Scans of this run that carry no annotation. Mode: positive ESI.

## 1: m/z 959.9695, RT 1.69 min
959.9707:100,580.3707:5,714.6537:4,783.1714:4,760.5985:3,
459.9458:3,717.3367:3,957.9806:3,717.2565:3,874.1474:3,
878.1586:3,455.9819:2,949.9994:2,872.1506:2,614.6632:2,
852.8024:1,852.9541:1,855.3929:1,846.2733:1

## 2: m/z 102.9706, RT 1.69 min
84.9607:100,102.9746:26,85.0603:7

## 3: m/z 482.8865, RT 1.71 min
464.8701:100,428.8533:38,332.8681:34,430.8603:33,446.8850:32,
446.8600:30,429.8511:27,350.8768:26,430.4391:22,399.2737:22,
310.9128:20,318.8869:20,263.8828:19,423.1891:18,428.8018:18,
437.4725:18,450.3446:17,302.8997:17,377.8608:17,392.8298:16,
408.7998:16,296.8380:15,406.8724:15,300.8876:15,328.9206:15,
410.8591:15,408.8251:15,271.9196:14

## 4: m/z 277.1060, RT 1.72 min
277.1046:100,198.9316:33,230.9304:27,248.9438:23,194.9058:21,
234.9532:20,252.9662:20,266.9477:18,242.9153:17,170.0609:17,
203.9168:17,267.0912:12,206.8818:11,244.9254:11,269.9138:11,
268.9289:11,198.9573:10,212.9249:10,259.1006:9,166.8952:9,
258.9191:9,232.9597:8,275.1499:8,235.9502:8,259.9240:7,
256.1755:7,257.9715:7,216.9675:7

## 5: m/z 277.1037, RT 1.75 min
277.1065:100,234.9535:35,266.9512:27,269.9174:14,252.9636:14,
248.9367:14,194.9108:13,250.9381:11,275.1185:11,258.0907:11,
212.9201:10,179.9967:9,215.8877:8,203.8981:8,260.9110:7,
196.9121:7,232.9328:7,258.0292:7,249.0861:6,164.9989:6,
252.0059:6,221.9237:6,199.9195:5,259.9610:5,197.8935:5,
235.0439:5,221.8816:5,236.9530:5

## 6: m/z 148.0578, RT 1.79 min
139.0520:100,148.0585:95,104.0315:35,107.9776:35,97.0087:35,
118.9924:33,124.0560:29,138.9355:29,129.9594:28,135.9751:26,
84.9591:25

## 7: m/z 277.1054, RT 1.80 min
277.1031:100,234.9485:23,252.9615:19,230.9295:13,266.9553:12,
269.9199:12,257.9799:11,235.9603:9,176.8996:8,216.9416:8,
243.9100:8,260.9234:7,267.9081:7,237.0612:7,194.9065:6,
267.9579:6,199.9301:6,258.9591:6,216.9089:5,257.2439:5,
275.1602:5,207.0525:5,258.9290:5,113.0371:5,250.9368:5,
253.9584:5,220.9215:5,87.0332:5

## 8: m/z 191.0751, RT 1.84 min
191.0759:100,174.9915:25,162.0106:23,163.0235:20,125.9833:18,
174.9707:18,143.9965:17,188.9788:16,156.9697:16,110.9796:16,
147.0502:16,160.0520:11,189.0471:10,137.9289:3

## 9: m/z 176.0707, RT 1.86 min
176.0697:100,154.0564:19,156.9769:9,163.0252:7,138.9635:5,
96.9939:4,78.9959:4,158.9659:3,128.9690:3,136.9796:3,
158.0002:3,159.9747:3,157.9734:2,125.0045:2,116.0677:1,
156.0457:1

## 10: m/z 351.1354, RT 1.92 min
351.1363:100,263.0893:25,349.1893:22,332.8973:18,258.0953:17,
333.8887:16,337.3889:15,300.1091:15,330.9487:14,322.8916:14,
306.9003:14,312.8745:14,316.8753:13,270.9156:13,302.9387:13,
324.9139:13,274.0451:13,327.9063:13,183.1116:12,281.1026:12,
314.8690:12,251.9097:12,308.9146:12,254.9276:11,283.1172:11,
163.0294:11,238.0679:11,175.0247:11

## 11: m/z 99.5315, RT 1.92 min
88.0234:100,97.0296:31,79.0195:25,91.0303:21,98.0313:18

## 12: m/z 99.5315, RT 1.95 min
88.0240:100,87.0043:21,97.9924:20,79.8794:8,79.0161:7

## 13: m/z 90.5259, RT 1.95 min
88.0235:100,79.0183:46

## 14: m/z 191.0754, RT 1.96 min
191.0757:100,160.0555:46,176.9694:8,125.9851:8,119.0506:7,
166.9874:6,171.9619:6,183.0352:5,146.1085:5,181.0270:3,
143.9934:3

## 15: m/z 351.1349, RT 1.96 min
351.1348:100,307.1079:25,349.1822:23,263.0770:22,341.8083:16,
141.1033:14,338.8883:13,244.8996:12,309.0050:12,331.8957:12,
292.3498:12,329.8954:12,237.0608:11,331.2162:11,123.0508:11,
314.8722:11,319.1308:10,325.1992:10,246.8673:10,321.2563:9,
298.8679:9,279.8599:9,281.0853:8,304.8747:8,189.0413:8,
269.0964:8,296.8899:8,349.1421:7

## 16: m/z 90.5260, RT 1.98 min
88.0232:100,81.0141:33,74.9773:21

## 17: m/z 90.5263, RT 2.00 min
88.0238:100,88.5208:20

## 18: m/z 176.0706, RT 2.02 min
176.0706:100,154.0579:13,132.0430:5,145.0522:3,163.0275:2,
156.9723:1,138.9641:1,108.0319:1,145.0143:1,153.0574:1,
158.9606:1,106.9960:1,140.9577:1,113.0356:1,163.9726:1,
119.0334:1,155.0586:1,126.0420:1,133.0460:1,137.0111:1,
164.0236:1,157.9599:1,159.0102:1,153.8570:1,157.9782:1,
123.0343:1,157.0273:1

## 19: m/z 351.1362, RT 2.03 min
351.1372:100,303.9874:23,349.1856:23,263.0741:20,338.8857:17,
251.2425:16,173.0355:16,326.9787:16,157.0169:15,183.1018:15,
303.3730:15,332.3923:13,256.8320:13,333.1988:13,258.1148:13,
296.8570:12,322.8838:12,315.8580:12,264.0830:12,224.0621:11,
194.0127:10,303.1054:10,233.8584:9,307.0924:9,325.1141:9,
294.9193:8,261.8759:8,218.8959:8

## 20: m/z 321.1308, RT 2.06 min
321.1310:100,136.0761:19,158.1202:7,319.1326:5,251.0762:4,
207.0523:4,233.0707:4,304.1595:4,119.0496:3,121.0653:3,
232.9363:3,197.9177:3,251.1203:2,242.9368:2,311.0481:2,
236.0241:2,277.1032:2,261.1269:2,215.9647:2,294.9319:2,
120.9367:2,251.0391:2,252.0743:2,280.8874:2,122.0656:2,
310.9416:2,303.1637:2,91.0531:2

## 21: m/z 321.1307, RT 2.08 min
321.1307:100,136.0764:19,319.1362:6,188.0727:3,274.0559:3,
285.0838:3,91.0541:3,236.8702:3,287.9815:2,278.1009:2,
257.1264:2,313.1358:2,274.0904:2,278.9184:2,290.8961:2,
299.9046:2,272.9154:2,302.0891:2,95.1138:2,277.1919:2,
176.0652:2,123.0775:2,305.1561:2,177.8965:2,303.1701:2,
317.1242:2,158.1065:2,137.0724:2

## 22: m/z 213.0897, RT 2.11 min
213.0892:100,191.0770:14,160.0560:14,161.0562:7,147.0495:5,
173.9682:5,182.0718:5,188.9698:4,169.0636:4,194.9437:4,
172.9738:4,177.0065:4,193.0357:4,143.9527:3,181.0646:3,
176.9667:3,194.9941:3,206.9822:3,189.0415:2,175.9677:2,
170.9694:1

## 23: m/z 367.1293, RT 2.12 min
321.1223:100,277.0962:18,233.0693:11,251.0802:10,322.1268:10,
189.0439:7,207.0549:7

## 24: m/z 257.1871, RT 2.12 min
257.1860:100,158.1187:13,198.9253:3,123.0832:2,180.0963:2,
111.1159:2,240.1542:2,220.9343:2,239.1425:1,219.9827:1,
170.9798:1,218.0410:1,240.1815:1,92.9484:1,239.1675:1

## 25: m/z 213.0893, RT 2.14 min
213.0896:100,160.0564:33,182.0719:13,145.0534:8,175.0247:6,
133.9803:6,190.0354:6,169.0642:6,188.9769:6,155.1153:6,
191.9444:6,138.0459:5,176.0320:5,167.0660:5,97.9585:5,
154.0566:5,132.0426:5,152.9534:5,161.0669:5,167.0201:4,
100.9891:4,133.0044:4,195.9510:4,162.0000:3,209.9720:3,
164.9674:3,161.0189:2,160.1249:2

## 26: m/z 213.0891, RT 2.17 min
213.0885:100,160.0564:77,182.0690:28,147.0451:13,164.9234:10,
125.1249:10,167.0727:9,208.0649:9,189.9725:9,165.0175:8,
119.9531:8,191.0724:7,201.9335:7,130.1225:7,193.0353:7,
143.9933:6,198.9030:5,172.9649:5,195.0017:4

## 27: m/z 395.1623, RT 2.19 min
395.1617:100,351.1276:12,307.1097:8,263.0807:8,393.1726:7,
219.0548:6,279.8878:5,333.8813:5,281.8935:5,140.0353:5,
386.3629:5,344.3100:4,280.8834:4,283.8935:4,231.0017:4,
352.1388:4,387.8452:4,358.1047:4,233.0775:4,251.0873:3,
194.9091:3,291.8946:3,392.2028:3,386.8838:3,215.0907:3,
392.8677:3,392.9049:3,306.8671:3

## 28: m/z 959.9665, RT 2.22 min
959.9659:100,693.7225:23,835.1238:22,315.3481:22,540.3146:19,
873.9298:17,827.3421:17,648.6387:15,957.9843:14,669.7291:10,
730.8836:10,484.0432:9,701.8147:7,830.6794:6,822.5721:5,
562.5362:5,738.1461:4,227.7481:4,156.0379:4,179.8573:4,
547.6766:4

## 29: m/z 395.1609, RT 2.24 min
395.1586:100,247.8869:13,263.0818:13,219.0610:13,327.8850:11,
247.1357:10,242.8948:10,262.8891:9,135.0013:9,278.3373:9,
356.8832:9,198.9661:9,307.1022:9,313.0334:9,300.9193:8,
376.3747:8,243.0049:8,393.1766:8,393.1360:8,219.0962:8,
365.0366:8,375.9012:7,359.8960:7,360.8959:7,234.0799:6,
244.1610:6,387.8585:6,380.1682:6

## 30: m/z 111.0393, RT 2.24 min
91.0278:100,99.0119:97,97.0253:63,100.0394:37

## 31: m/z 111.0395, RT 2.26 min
88.0246:100,97.0285:65,99.0157:46,79.0183:38,87.0028:38,
89.0244:25,99.9671:7

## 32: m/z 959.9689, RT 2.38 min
959.9714:100,472.7964:15,729.2477:13,884.8707:12,842.7850:11,
569.7553:11,949.9800:10,634.2038:9,801.6442:8,507.1800:8,
851.5757:6,584.7928:5,957.9912:4,829.6095:4,570.4893:3

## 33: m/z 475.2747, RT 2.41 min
475.2777:100,446.8445:30,145.0925:15,207.1201:12,133.0860:11,
189.1092:9,415.8298:9,428.8395:8,387.2202:8,351.3691:7,
269.1527:7,313.1944:7,345.2091:7,393.8038:7,271.2000:7,
375.8165:7,287.1493:6,405.1674:6,352.2067:6,386.2011:6,
453.0636:6,431.2438:6,349.9239:6,392.8297:5,107.0698:5,
313.0178:5,275.0742:5,318.1322:5

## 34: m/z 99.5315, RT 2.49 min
88.0238:100,97.0081:27

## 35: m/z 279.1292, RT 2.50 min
279.1271:100,204.0861:13,86.0968:8,182.0680:6,226.0962:4,
219.0547:4,260.9160:4,233.0697:3,248.1189:3,268.9573:3,
263.0794:2,167.0699:2,189.0424:2,263.9038:2,180.0745:2,
231.8952:2,220.1136:2,180.0119:2,235.0961:2,137.0171:2,
272.8833:2,198.0846:2,214.0928:2,80.0082:1,271.9233:1,
177.0509:1,218.0368:1,242.9260:1

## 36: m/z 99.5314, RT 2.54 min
88.0229:100,97.0299:79,79.0167:70,91.0276:26,80.0186:17

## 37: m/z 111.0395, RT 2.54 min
88.0243:100,87.0045:83,100.0098:47,91.0269:46,74.9764:37,
108.9563:31,79.0173:27,100.0382:13

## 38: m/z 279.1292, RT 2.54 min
279.1284:100,226.0942:11,189.0597:11,270.9171:9,248.9365:8,
199.1422:7,269.9166:6,252.9064:6,268.9497:6,109.1042:6,
237.1217:6,167.0639:6,211.9370:6,260.9119:6,149.0633:6,
258.1214:6,266.9451:5,263.9009:5,202.9493:5,259.9254:5,
182.0713:5,236.9441:5,251.1101:4,230.9268:4,241.0659:4,
254.0957:4,263.1846:4,195.0685:4

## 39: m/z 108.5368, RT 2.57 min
98.5122:100,97.5138:29,86.5062:26,98.0166:12

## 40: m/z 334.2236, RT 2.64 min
334.2241:100,215.1282:47,312.1369:33,308.9140:10,86.0976:9,
126.1349:9,173.1210:9,290.8954:9,219.9301:9,217.1381:8,
305.0735:8,306.0331:8,267.9164:8,151.0839:7,109.1006:7,
286.8755:7,222.1081:7,248.1021:7,259.1584:7,294.9204:7,
332.2183:7,270.1362:7,307.1790:6,296.9116:6,126.1046:6,
216.1280:6,189.0582:6,277.1089:6

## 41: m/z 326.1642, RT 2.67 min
326.1670:100,324.1497:48,310.0462:27,323.6639:25,281.8939:24,
217.0485:23,181.0445:23,292.8576:22,288.8809:22,249.1187:20,
324.6534:20,182.0703:20,293.1807:20,239.0979:19,251.1289:19,
207.0544:18,308.9105:18,261.8709:18,195.0315:17,256.8900:17,
292.9271:16,300.9250:16,205.0672:15,95.0861:15,303.8946:15,
249.0627:15,250.0650:14,304.9014:13

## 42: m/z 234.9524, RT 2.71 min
234.9511:100,217.1073:26,182.9406:8,198.9371:8,200.0745:7,
216.0521:7,229.9590:7,140.0011:7,173.0160:6,143.9773:6,
201.0451:6,189.0721:6,220.1510:6,208.9212:5,173.0801:5,
216.9670:5,216.9395:4,217.0759:4,218.9406:4,163.0270:4,
191.0525:2,215.9858:1,190.0761:1

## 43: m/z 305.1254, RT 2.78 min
282.1227:100,233.0745:22,277.0974:20,207.0510:13,189.0444:10,
283.1211:10,251.0821:9,303.1093:8,305.1282:6,234.0737:4,
250.9134:4,126.1340:4

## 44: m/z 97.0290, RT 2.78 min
78.9967:100

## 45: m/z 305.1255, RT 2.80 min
282.1207:100,189.0434:17,277.0925:13,207.0533:10,298.8846:10,
207.0722:10,185.8993:10,225.0610:9,303.1823:8,251.0789:8,
278.9718:8,295.1040:7,260.9100:7,303.1465:7,178.1543:6,
243.0919:6,303.1215:6,161.1107:6,292.2180:6,264.1148:5,
285.2567:5,233.0716:5,242.9300:4,239.0725:4

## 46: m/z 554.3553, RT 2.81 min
554.3519:100,488.5045:15,528.8909:14,167.1067:13,494.1194:12,
506.8173:12,236.9621:11,334.8795:11,518.4498:10,339.3988:10,
277.1132:10,293.0388:9,352.8812:9,184.1351:9,516.7742:9,
503.9903:9,506.8538:8,452.7780:8,277.0949:8,378.8700:8,
518.1297:8,229.1537:7,404.7007:7,425.2866:7,498.8909:7,
552.3225:7,430.1778:7,460.0189:7

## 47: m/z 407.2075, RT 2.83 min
352.8736:100,388.8936:62,360.1539:59,232.9390:56,370.8873:54,
336.8929:49,316.8445:47,233.1006:46,353.8978:46,314.8614:42,
376.1861:41,258.0781:39,223.9232:38,395.8763:38,329.8970:37,
405.2030:36,185.0115:36,280.1189:35,293.2064:34,351.8786:34,
365.8625:34,241.9402:33,296.8999:33,373.7630:33,372.1737:33,
363.1645:32,403.2213:31,342.3654:30

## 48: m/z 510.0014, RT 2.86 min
498.4915:100,507.4948:96,508.0031:57,460.4979:25,498.9915:22,
320.9263:21,477.0810:21,244.9223:21,382.8516:20,249.0696:20,
314.8541:20,395.9754:20,485.8502:19,495.2971:19,263.9120:19,
350.9664:19,463.4672:19,391.3227:19,247.9311:18,448.8486:18,
435.2722:18,462.0013:18,484.8074:17,491.9041:17,381.8711:17,
493.8064:16,320.8713:16,495.4594:16

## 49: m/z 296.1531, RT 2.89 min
296.1496:100,139.0518:9,159.0919:7,268.9357:7,294.1432:6,
216.1230:6,158.9325:6,272.9485:6,212.0842:5,239.8976:5,
217.1272:5,277.0150:5,248.8825:5,276.1962:5,219.0751:5,
279.1402:4,233.0716:4,230.9477:4,202.1099:4,87.0447:4,
250.9311:4,277.0975:3,219.1012:3,275.9166:3,272.9986:3,
234.9528:2,278.8980:2,276.9809:2

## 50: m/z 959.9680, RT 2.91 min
959.9667:100,536.8149:11,742.1597:9,737.3288:9,789.3986:9,
909.4347:8,824.1486:6,931.7507:6,807.4227:6,739.6984:6,
481.7808:6,810.6500:5,781.1566:5,901.9905:5,718.6656:5,
372.2397:4,902.6382:4,858.1008:4,860.6144:4,800.6934:4,
699.2498:3,918.6029:3,948.8513:3,741.5359:3,691.2751:2,
945.5551:2,670.1838:1,418.3078:1

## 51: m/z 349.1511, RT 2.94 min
326.1483:100,229.1434:22,277.0947:18,251.0794:16,207.0541:13,
233.0699:10,321.1218:6,189.0420:6,303.1074:5,327.1508:5

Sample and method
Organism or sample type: Homo sapiens
Mass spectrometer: maXis
Study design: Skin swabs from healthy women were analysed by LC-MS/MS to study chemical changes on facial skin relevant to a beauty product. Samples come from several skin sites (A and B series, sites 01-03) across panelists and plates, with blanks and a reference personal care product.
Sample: method: C18 reverse phase, ESI positive, maXis; extract: ethanol-water 1:1; clinical group: healthy; material: facial skin swab
Project: Shiseido skin samples
Accession: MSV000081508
